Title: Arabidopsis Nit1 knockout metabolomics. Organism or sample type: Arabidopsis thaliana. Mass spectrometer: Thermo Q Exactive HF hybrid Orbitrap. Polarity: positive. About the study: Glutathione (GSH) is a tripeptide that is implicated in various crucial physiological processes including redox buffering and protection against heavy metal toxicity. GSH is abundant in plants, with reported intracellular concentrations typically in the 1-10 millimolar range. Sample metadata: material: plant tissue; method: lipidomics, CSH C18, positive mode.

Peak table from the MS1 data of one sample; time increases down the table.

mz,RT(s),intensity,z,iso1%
193.159,170,6.0e5,1,15
792.441,170,5.8e5,1,47
211.170,170,5.7e5,1,10
600.484,170,6.3e5,-,-
409.347,171,5.5e5,1,26
567.421,171,1.1e6,1,45
565.405,171,5.7e5,1,44
379.282,172,4.1e6,1,26
799.462,172,1.1e6,-,-
776.508,172,9.8e5,1,42
374.327,172,9.0e5,1,24
357.300,172,6.2e5,1,26
554.177,172,5.2e5,-,-
636.425,173,1.4e6,1,41
150.354,173,5.8e5,-,-
214.080,173,1.3e6,-,-
824.548,173,8.9e5,1,50
623.408,175,2.0e6,1,44
646.485,175,5.7e5,1,51
801.478,175,3.1e6,1,50
583.437,175,2.8e6,1,40
780.527,175,2.6e6,1,54
796.521,175,2.1e6,1,49
745.490,175,1.5e6,1,51
808.558,175,6.0e5,1,56
802.524,176,1.2e6,1,49
760.477,176,7.6e5,-,-
302.145,176,5.0e5,-,-
518.370,177,8.8e5,1,23
716.487,177,6.7e5,1,37
734.461,177,6.2e5,1,42
439.358,177,5.7e5,1,42
850.522,177,2.0e6,1,47
794.535,178,1.8e6,1,50
283.263,178,1.7e6,1,22
150.354,178,7.7e5,-,-
328.321,178,6.4e5,-,-
150.357,178,5.4e5,-,-
270.243,178,3.6e6,1,18
600.417,178,2.0e6,-,-
473.432,178,8.8e5,1,28
208.170,178,8.2e5,-,-
430.364,178,7.1e5,1,32
209.154,178,6.7e5,-,-
408.309,179,4.8e6,1,23
778.511,179,2.6e6,1,45
581.421,179,7.9e5,1,34
211.170,179,7.3e5,-,-
227.212,179,6.9e5,-,-
193.159,179,6.3e5,-,-
599.433,179,5.8e5,-,-
761.483,179,7.2e5,1,43
827.493,179,5.7e5,-,-
1154.005,180,4.4e6,3,188
435.270,180,8.3e5,1,21
310.311,180,6.6e5,-,-
345.300,180,4.2e6,1,23
362.327,180,3.3e6,1,23
801.478,180,3.0e6,1,49
975.566,180,2.4e6,1,56
796.520,180,1.7e6,1,49
599.409,180,1.1e6,-,-
611.468,180,1.0e6,1,30
986.606,180,1.0e6,1,51
327.290,180,9.7e5,1,21
711.576,180,8.9e5,-,-
970.611,180,8.6e5,1,65
724.440,180,6.0e5,1,41
792.519,180,1.4e6,1,51
991.562,180,1.1e6,1,58
642.516,180,5.5e5,-,-
284.295,180,5.4e5,1,24
550.359,181,1.5e6,1,32
829.508,181,1.2e6,1,54
555.315,181,1.1e6,1,28
799.463,181,6.5e5,1,61
810.533,181,3.1e6,1,48
830.457,181,1.4e6,1,39
845.503,181,7.9e5,1,49
544.364,181,5.9e5,-,-
678.472,181,5.8e5,1,39
598.490,181,5.5e5,-,-
141.001,182,3.4e6,-,-
973.551,182,1.4e6,1,65
554.464,182,5.9e5,-,-
736.477,182,5.9e5,1,45
780.527,183,2.6e6,1,52
583.437,183,2.5e6,1,38
745.490,183,1.0e6,1,56
827.493,183,9.7e5,1,46
131.163,183,8.4e5,-,-
748.476,183,7.0e5,1,35
1059.845,184,7.5e5,2,117
510.437,184,5.6e5,1,40
600.417,184,2.0e6,-,-
181.122,184,1.1e6,1,6
796.551,184,9.3e5,1,61
918.662,184,8.2e5,2,159
150.354,184,7.7e5,-,-
467.280,184,7.2e5,1,31
645.467,184,6.4e5,2,53
491.352,184,6.0e5,1,33
150.357,184,5.4e5,-,-
581.421,184,5.3e5,-,-
1076.901,185,3.0e6,3,188
623.453,185,6.5e5,2,59
466.411,185,5.7e5,1,29
311.237,185,4.1e6,1,21
352.394,185,1.7e6,1,24
131.163,185,8.6e5,-,-
422.385,185,6.9e5,1,32
601.942,185,6.0e5,-,-
1082.572,185,5.5e5,3,174
607.293,185,5.4e5,1,39
455.335,186,4.0e6,1,30
301.141,186,2.6e6,-,-
599.410,186,1.7e6,-,-
450.379,186,1.4e6,1,23
579.427,186,9.3e5,-,-
854.555,186,6.0e5,1,49
415.342,186,5.5e5,-,-
379.264,186,1.9e6,1,31
340.394,186,1.1e6,1,26
363.269,186,8.2e5,1,30
366.264,186,7.1e5,-,-
557.414,187,8.5e5,2,67
437.342,187,8.0e5,1,36
741.471,187,6.8e5,1,41
815.493,187,3.3e6,1,46
535.401,187,7.7e5,2,49
810.537,188,1.6e6,1,40
440.789,188,6.2e5,2,57
513.388,188,6.8e5,-,-
1060.597,188,5.5e5,-,-
754.466,188,1.9e6,1,39
489.281,188,1.9e6,-,-
441.394,188,1.7e6,1,28
567.420,188,1.3e6,1,45
481.387,188,1.2e6,-,-
624.411,188,7.9e5,1,26
636.448,188,7.9e5,1,54
641.403,188,7.3e5,-,-
814.558,188,5.5e5,-,-
491.374,188,5.2e5,-,-
479.252,189,1.6e6,1,28
811.498,189,1.6e6,1,75
788.544,189,9.2e5,1,50
650.464,189,8.0e5,-,-
655.419,189,7.3e5,1,25
770.533,189,5.3e5,-,-
483.263,189,5.2e5,-,-
708.519,189,1.3e6,1,33
599.433,189,6.2e5,-,-
778.510,190,3.3e6,1,46
819.597,190,4.4e6,1,48
437.267,190,4.0e6,1,27
600.417,190,3.6e6,-,-
826.561,190,3.5e6,1,50
1148.672,190,2.1e6,3,192
623.408,190,1.8e6,-,-
485.361,190,9.6e5,-,-
527.338,190,7.3e5,1,48
242.121,190,5.4e5,-,-
463.379,190,5.1e5,-,-
163.133,190,1.6e6,-,-
206.090,190,8.3e5,-,-
786.529,190,6.9e5,1,42
826.521,191,2.1e6,1,53
822.567,191,1.1e6,1,47
844.498,191,8.5e5,-,-
567.442,191,6.2e5,-,-
849.454,191,5.6e5,-,-
852.577,191,2.5e6,1,56
803.494,191,7.6e5,-,-
787.497,192,3.8e6,1,41
359.316,192,1.1e6,1,24
341.306,192,5.3e5,-,-
828.494,192,2.1e6,-,-
919.665,192,1.0e6,-,-
150.354,192,5.8e5,-,-
833.450,192,5.5e5,-,-
688.454,193,9.7e5,-,-
784.512,193,5.9e5,-,-
666.472,193,3.2e6,1,37
301.141,193,2.0e6,1,19
214.080,193,1.4e6,-,-
413.267,193,1.2e6,1,31
214.102,193,1.1e6,-,-
722.477,193,7.9e5,-,-
433.799,193,7.8e5,2,49
214.074,193,5.7e5,-,-
830.555,194,2.7e6,1,45
436.343,194,1.4e6,1,33
441.797,194,1.0e6,-,-
973.551,194,8.5e5,1,56
818.531,194,6.7e5,1,55
565.405,194,6.1e5,1,55
410.778,194,6.1e5,2,65
806.457,194,1.6e6,1,33
820.549,194,1.1e6,-,-
975.564,194,7.9e5,1,58
441.373,194,5.7e5,-,-
783.467,195,5.3e6,-,-
181.122,195,1.7e6,1,11
190.620,195,8.7e5,-,-
827.493,195,5.7e5,-,-
190.625,195,5.6e5,-,-
812.545,195,4.1e6,1,37
819.443,195,4.0e6,1,41
778.510,195,2.4e6,1,48
1071.569,195,1.4e6,3,213
527.338,195,1.1e6,-,-
786.528,195,8.6e5,1,58
362.342,195,5.5e5,-,-
794.534,195,4.7e6,1,57
848.581,195,2.6e6,1,52
829.509,195,2.6e6,1,52
810.528,195,2.3e6,1,49
814.485,195,2.2e6,1,68
822.527,195,1.0e6,1,43
842.564,195,7.9e5,-,-
298.311,195,7.8e5,-,-
821.553,195,6.3e5,-,-
571.473,195,5.7e5,-,-
489.313,196,1.6e6,1,41
754.502,196,5.3e5,-,-
267.269,196,4.9e6,1,17
557.443,196,2.0e6,2,49
214.099,196,1.1e6,-,-
736.599,196,9.6e5,2,99
249.258,196,6.4e5,-,-
650.440,196,5.3e5,-,-
397.272,197,4.8e6,1,23
780.526,197,4.4e6,1,37
773.520,197,3.6e6,1,45
600.417,197,3.3e6,-,-
682.467,197,2.3e6,1,27
285.279,197,1.6e6,-,-
599.410,197,1.2e6,-,-
757.465,197,7.5e5,-,-
365.324,197,7.3e5,1,24
660.461,197,6.9e5,1,23
755.509,197,6.4e5,1,52
970.611,197,6.4e5,1,52
806.537,197,4.9e6,1,41
776.508,197,3.6e6,1,42
589.411,197,3.0e6,1,39
772.513,197,1.2e6,-,-
629.403,197,1.1e6,1,42
420.773,197,5.8e5,-,-
706.504,197,5.8e5,-,-
736.493,198,5.4e6,1,42
758.473,198,1.4e6,1,76
787.497,198,1.4e6,-,-
790.559,198,1.4e6,1,42
335.259,198,8.4e5,-,-
420.290,198,7.3e5,-,-
304.264,198,6.9e5,-,-
846.565,198,5.3e5,-,-
524.453,198,5.0e5,1,22
798.566,198,2.8e6,1,42
627.463,198,7.6e5,1,45
609.452,198,6.4e5,1,37
810.490,198,5.1e5,-,-
205.086,198,5.1e6,-,-
567.421,198,3.2e6,1,46
856.571,198,1.6e6,1,49
262.253,198,9.3e5,-,-
449.286,198,7.5e5,-,-
256.228,198,5.3e5,-,-
819.442,199,1.7e6,1,45
783.467,199,6.9e5,-,-
480.427,199,6.1e5,-,-
568.380,199,5.2e5,1,47
214.080,199,1.1e6,-,-
441.797,200,1.1e6,2,52
866.592,200,5.8e5,1,42
628.196,200,2.6e6,1,53
730.467,200,2.0e6,1,42
882.587,200,1.8e6,1,58
436.400,200,6.0e5,1,26
425.342,200,5.5e5,-,-
843.524,200,2.0e6,1,49
788.545,200,1.0e6,-,-
838.568,200,7.8e5,1,69
324.217,201,3.1e6,1,23
826.524,201,1.1e6,1,56
392.374,201,6.4e5,-,-
301.141,201,3.9e6,1,17
479.353,201,3.5e6,1,34
413.342,201,1.9e6,1,31
1007.556,201,1.8e6,1,54
1002.602,201,1.0e6,1,54
519.345,201,9.1e5,-,-
312.326,201,8.6e5,1,25
131.163,201,8.0e5,-,-
542.422,201,6.2e5,1,34
401.342,202,1.4e6,1,31
141.001,202,3.8e6,-,-
214.102,202,1.3e6,-,-
420.773,203,5.9e5,2,59
427.799,203,5.3e5,2,54
854.592,204,3.0e6,1,59
703.509,204,5.9e5,2,84
686.477,204,5.5e5,1,46
876.574,204,5.4e5,1,55
840.540,204,2.0e6,1,42
814.561,204,1.3e6,1,51
799.569,204,1.1e6,1,28
681.496,204,8.9e5,2,86
765.457,204,7.4e5,1,43
820.548,204,6.0e5,1,49
659.483,205,1.4e6,2,55
583.416,205,1.0e6,-,-
776.509,205,9.2e5,-,-
846.514,205,7.9e5,1,58
826.524,205,7.3e5,1,63
565.405,205,5.1e5,1,56
830.511,205,1.0e6,1,72
851.471,205,5.9e5,1,47
772.550,206,5.2e6,1,48
637.469,206,1.5e6,2,63
442.805,206,1.0e6,2,44
300.145,206,1.0e6,-,-
816.534,206,6.3e5,1,31
434.807,206,5.8e5,2,69
258.098,206,5.3e5,-,-
796.550,206,3.4e6,1,53
850.597,206,3.1e6,1,47
784.558,206,2.8e6,1,52
462.343,206,2.8e6,-,-
875.632,206,1.7e6,2,140
730.467,206,1.6e6,-,-
587.467,206,1.1e6,-,-
191.071,206,9.8e5,-,-
411.786,206,7.9e5,2,40
795.538,206,6.1e5,-,-
411.305,206,5.7e5,-,-
201.164,206,5.1e5,-,-
533.415,206,4.2e6,1,41
459.363,206,3.6e6,1,33
137.854,206,3.4e6,-,-
549.411,206,2.5e6,-,-
345.258,206,2.5e6,1,26
137.857,206,2.3e6,-,-
307.242,206,2.3e6,1,28
138.104,206,1.5e6,-,-
822.566,206,1.4e6,1,63
175.148,206,1.2e6,-,-
138.108,206,1.0e6,-,-
615.458,206,9.6e5,2,83
471.363,206,9.1e5,-,-
128.062,206,8.4e5,-,-
823.519,206,7.7e5,-,-
333.258,206,6.7e5,-,-
145.101,206,6.5e5,-,-
818.564,206,6.4e5,-,-
193.159,206,6.2e5,-,-
141.070,206,5.5e5,-,-
133.101,206,5.1e5,-,-
788.545,207,3.3e6,1,25
492.405,207,2.5e6,1,38
167.034,207,2.4e6,-,-
429.316,207,1.8e6,1,34
550.414,207,1.5e6,-,-
627.478,207,1.4e6,1,56
261.149,207,1.3e6,-,-
121.029,207,1.2e6,-,-
1119.855,207,1.1e6,1,65
435.322,207,9.4e5,1,45
464.373,207,9.3e5,1,22
321.258,207,6.2e5,-,-
803.544,207,6.1e5,-,-
267.211,207,5.1e5,-,-
349.253,207,5.0e5,-,-
591.418,207,4.0e6,2,61
812.546,207,2.3e6,1,59
794.533,207,1.5e6,-,-
209.081,207,1.3e6,-,-
593.443,207,1.3e6,2,67
429.241,207,6.4e5,-,-
811.498,208,2.6e6,-,-
341.285,208,8.3e5,-,-
834.526,208,8.1e5,-,-
394.302,208,2.1e6,-,-
424.794,208,1.4e6,2,72
571.428,208,1.3e6,2,63
129.055,208,1.1e6,-,-
953.582,208,6.1e5,1,86
259.191,208,4.6e6,1,17
813.512,208,1.7e6,-,-
241.180,208,1.2e6,-,-
472.437,208,1.2e6,-,-
883.463,208,7.4e5,-,-
147.065,208,7.1e5,-,-
444.405,208,6.7e5,-,-
301.238,208,5.7e5,-,-
409.273,208,5.3e5,-,-
456.369,208,5.1e5,-,-
724.493,208,5.1e5,-,-
